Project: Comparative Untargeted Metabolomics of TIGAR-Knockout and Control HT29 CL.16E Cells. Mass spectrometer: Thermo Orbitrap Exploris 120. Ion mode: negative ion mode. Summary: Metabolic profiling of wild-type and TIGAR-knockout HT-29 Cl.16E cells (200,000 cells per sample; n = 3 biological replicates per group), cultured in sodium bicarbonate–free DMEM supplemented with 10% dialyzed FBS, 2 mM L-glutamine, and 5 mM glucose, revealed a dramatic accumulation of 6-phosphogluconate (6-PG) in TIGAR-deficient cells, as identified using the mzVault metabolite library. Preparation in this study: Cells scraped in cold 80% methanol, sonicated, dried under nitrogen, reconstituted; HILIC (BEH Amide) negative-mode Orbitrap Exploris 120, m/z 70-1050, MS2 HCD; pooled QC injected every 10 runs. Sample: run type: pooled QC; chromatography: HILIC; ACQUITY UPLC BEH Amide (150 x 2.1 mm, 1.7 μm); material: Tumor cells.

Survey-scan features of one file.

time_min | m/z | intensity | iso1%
0.70 | 299.142 | 2.4e5 | 15
0.70 | 280.122 | 1.3e5 | -
0.70 | 251.006 | 1.3e5 | -
0.70 | 239.997 | 1.1e5 | -
0.70 | 155.002 | 1.1e5 | -
0.70 | 162.940 | 8.7e4 | -
0.70 | 195.139 | 8.2e4 | -
0.71 | 351.033 | 3.0e5 | 21
0.71 | 217.072 | 2.0e5 | 12
0.71 | 154.015 | 1.7e5 | -
0.71 | 258.008 | 1.1e5 | -
0.71 | 398.123 | 8.9e4 | -
0.71 | 206.033 | 7.6e4 | -
0.71 | 332.136 | 1.7e5 | -
0.71 | 348.220 | 1.3e5 | -
0.71 | 210.044 | 8.9e4 | -
0.71 | 207.953 | 7.6e4 | -
0.72 | 299.259 | 1.3e5 | 22
0.72 | 199.025 | 1.0e5 | -
0.72 | 341.269 | 9.1e4 | -
0.72 | 269.916 | 6.9e4 | -
0.73 | 180.030 | 1.7e5 | -
0.73 | 163.986 | 9.4e4 | -
0.73 | 271.228 | 5.8e5 | 18
0.73 | 291.160 | 2.9e5 | 17
0.73 | 313.239 | 2.8e5 | 20
0.73 | 192.017 | 1.3e5 | -
0.73 | 219.990 | 1.2e5 | -
0.73 | 273.098 | 1.2e5 | -
0.73 | 229.039 | 1.1e5 | -
0.74 | 277.145 | 6.1e5 | 17
0.74 | 248.048 | 2.5e5 | -
0.74 | 262.064 | 1.9e5 | -
0.74 | 391.225 | 9.7e4 | -
0.74 | 181.006 | 9.2e4 | -
0.74 | 250.046 | 9.0e4 | -
0.74 | 163.040 | 8.3e4 | -
0.74 | 297.244 | 7.5e4 | -
0.74 | 215.056 | 7.3e4 | -
0.74 | 222.015 | 7.3e4 | -
0.74 | 185.082 | 7.0e4 | -
0.74 | 273.065 | 6.9e4 | -
0.74 | 185.012 | 2.5e5 | -
0.74 | 269.095 | 2.2e5 | 27
0.74 | 186.077 | 1.3e5 | -
0.74 | 337.216 | 1.3e5 | -
0.74 | 167.980 | 1.1e5 | -
0.74 | 159.009 | 1.0e5 | -
0.74 | 257.212 | 1.0e5 | -
0.74 | 254.103 | 6.8e4 | -
0.75 | 349.078 | 4.8e5 | -
0.75 | 276.030 | 3.8e5 | 13
0.75 | 164.002 | 2.8e5 | -
0.75 | 300.088 | 1.7e5 | 25
0.75 | 311.144 | 1.3e5 | -
0.75 | 221.984 | 1.2e5 | -
0.75 | 243.197 | 1.1e5 | -
0.75 | 312.157 | 8.7e4 | -
0.75 | 366.166 | 7.7e4 | -
0.75 | 335.152 | 7.1e4 | -
0.75 | 224.093 | 7.0e4 | -
0.75 | 284.981 | 7.0e4 | -
0.76 | 156.996 | 9.9e4 | -
0.76 | 287.105 | 9.7e4 | -
0.76 | 161.022 | 9.5e4 | -
0.76 | 168.066 | 9.4e4 | -
0.76 | 284.268 | 7.8e4 | -
0.76 | 218.049 | 1.6e5 | -
0.76 | 160.038 | 1.6e5 | -
0.76 | 169.062 | 8.9e4 | -
0.77 | 282.992 | 1.6e5 | -
0.77 | 377.246 | 1.0e5 | -
0.77 | 155.071 | 4.3e5 | -
0.77 | 284.018 | 2.5e5 | -
0.77 | 303.681 | 1.6e5 | -
0.77 | 362.145 | 1.6e5 | -
0.77 | 323.043 | 1.5e5 | -
0.77 | 222.026 | 1.4e5 | -
0.77 | 230.024 | 1.3e5 | -
0.77 | 197.082 | 1.3e5 | -
0.77 | 261.043 | 1.1e5 | -
0.77 | 335.199 | 1.1e5 | -
0.77 | 339.213 | 9.9e4 | -
0.77 | 275.045 | 9.6e4 | -
0.78 | 182.825 | 6.0e5 | -
0.78 | 375.033 | 4.9e5 | 17
0.78 | 302.946 | 3.1e5 | -
0.78 | 300.948 | 3.0e5 | -
0.78 | 184.823 | 2.9e5 | -
0.78 | 180.827 | 2.8e5 | -
0.78 | 172.011 | 2.0e5 | -
0.78 | 164.036 | 1.3e5 | -
0.78 | 208.065 | 1.2e5 | -
0.78 | 179.844 | 1.2e5 | -
0.78 | 165.895 | 1.2e5 | -
0.78 | 327.191 | 1.1e5 | -
0.78 | 222.765 | 1.0e5 | -
0.78 | 286.050 | 1.0e5 | -
0.78 | 338.315 | 7.2e4 | -
0.79 | 203.087 | 5.4e5 | -
0.79 | 198.799 | 1.9e5 | -
0.79 | 344.134 | 1.7e5 | -
0.79 | 153.056 | 1.6e5 | -
0.79 | 163.897 | 1.4e5 | -
0.79 | 165.056 | 1.1e5 | -
0.79 | 301.683 | 9.1e4 | -
0.79 | 258.023 | 2.9e5 | -
0.79 | 311.151 | 2.7e5 | -
0.79 | 390.066 | 2.5e5 | -
0.79 | 392.064 | 1.5e5 | -
0.79 | 321.046 | 1.2e5 | -
0.79 | 156.075 | 8.4e4 | -
0.79 | 339.186 | 8.2e4 | -
0.79 | 169.849 | 7.9e4 | -
0.80 | 329.031 | 1.5e5 | -
0.80 | 256.998 | 1.4e5 | -
0.80 | 370.278 | 1.3e5 | -
0.80 | 310.175 | 7.9e4 | -
0.80 | 194.906 | 1.0e5 | -
0.81 | 151.007 | 3.9e5 | -
0.81 | 208.036 | 9.2e4 | -
0.81 | 206.021 | 3.6e5 | -
0.81 | 182.054 | 1.6e5 | -
0.81 | 243.022 | 1.4e5 | -
0.81 | 152.003 | 9.4e4 | -
0.81 | 364.124 | 9.3e4 | -
0.82 | 190.949 | 1.9e5 | -
0.82 | 188.952 | 1.9e5 | -
0.82 | 340.231 | 1.4e5 | -
0.82 | 350.214 | 1.4e5 | -
0.82 | 154.064 | 1.3e5 | -
0.82 | 241.040 | 9.1e4 | -
0.82 | 294.040 | 8.9e4 | -
0.82 | 176.057 | 8.8e4 | -
0.82 | 289.102 | 7.3e4 | -
0.83 | 221.082 | 3.9e5 | -
0.83 | 170.997 | 2.5e5 | -
0.83 | 299.259 | 2.0e5 | -
0.83 | 196.011 | 1.6e5 | -
0.83 | 359.546 | 1.6e5 | -
0.83 | 153.030 | 1.3e5 | -
0.83 | 384.054 | 1.1e5 | -
0.83 | 225.150 | 7.0e4 | -
0.83 | 211.000 | 5.6e5 | -
0.83 | 314.216 | 4.7e5 | 20
0.83 | 301.015 | 4.6e5 | 16
0.83 | 248.114 | 2.8e5 | -
0.83 | 336.020 | 2.2e5 | -
0.83 | 338.017 | 2.0e5 | -
0.83 | 326.216 | 1.3e5 | -
0.83 | 159.030 | 1.1e5 | -
0.83 | 201.113 | 7.1e4 | -
0.84 | 245.041 | 1.6e5 | -
0.84 | 173.118 | 1.6e5 | -
0.84 | 283.147 | 1.2e5 | -
0.84 | 154.025 | 9.6e4 | -
0.84 | 352.040 | 8.4e4 | -
0.84 | 273.186 | 8.0e4 | -
0.84 | 313.164 | 7.4e4 | -
0.84 | 198.513 | 4.4e5 | 26
0.84 | 271.228 | 3.3e5 | -
0.84 | 152.027 | 2.9e5 | -
0.84 | 160.037 | 1.5e5 | -
0.84 | 169.087 | 1.4e5 | -
0.84 | 322.003 | 1.1e5 | -
0.84 | 197.046 | 7.2e4 | -
0.85 | 279.029 | 1.3e5 | -
0.85 | 187.134 | 1.2e5 | -
0.85 | 300.200 | 1.2e5 | 25
0.85 | 194.049 | 1.0e5 | -
0.85 | 204.034 | 9.8e4 | -
0.86 | 180.030 | 1.2e5 | -
0.86 | 286.185 | 9.1e4 | -
0.86 | 235.170 | 1.1e5 | -
0.86 | 283.243 | 9.0e4 | -
0.86 | 329.152 | 8.9e4 | -
0.86 | 315.158 | 7.0e4 | -
0.87 | 221.155 | 6.6e5 | 13
0.87 | 373.101 | 2.5e5 | -
0.87 | 375.099 | 2.2e5 | -
0.87 | 220.147 | 1.2e5 | -
0.87 | 215.023 | 8.6e4 | -
0.87 | 166.015 | 8.1e4 | -
0.87 | 183.967 | 3.3e5 | -
0.87 | 159.009 | 1.2e5 | -
0.87 | 151.966 | 1.2e5 | -
0.87 | 168.030 | 1.1e5 | -
0.87 | 191.057 | 1.0e5 | -
0.87 | 243.197 | 9.9e4 | -
0.87 | 214.029 | 9.9e4 | -
0.87 | 233.155 | 9.8e4 | -
0.87 | 360.048 | 8.4e4 | -
0.88 | 196.994 | 1.8e5 | -
0.88 | 159.103 | 1.3e5 | -
0.88 | 367.358 | 9.1e4 | -
0.88 | 323.063 | 8.4e4 | -
0.89 | 365.342 | 1.3e5 | 34
0.89 | 193.100 | 1.0e5 | -
0.89 | 339.326 | 2.1e5 | -
0.89 | 350.035 | 1.8e5 | 23
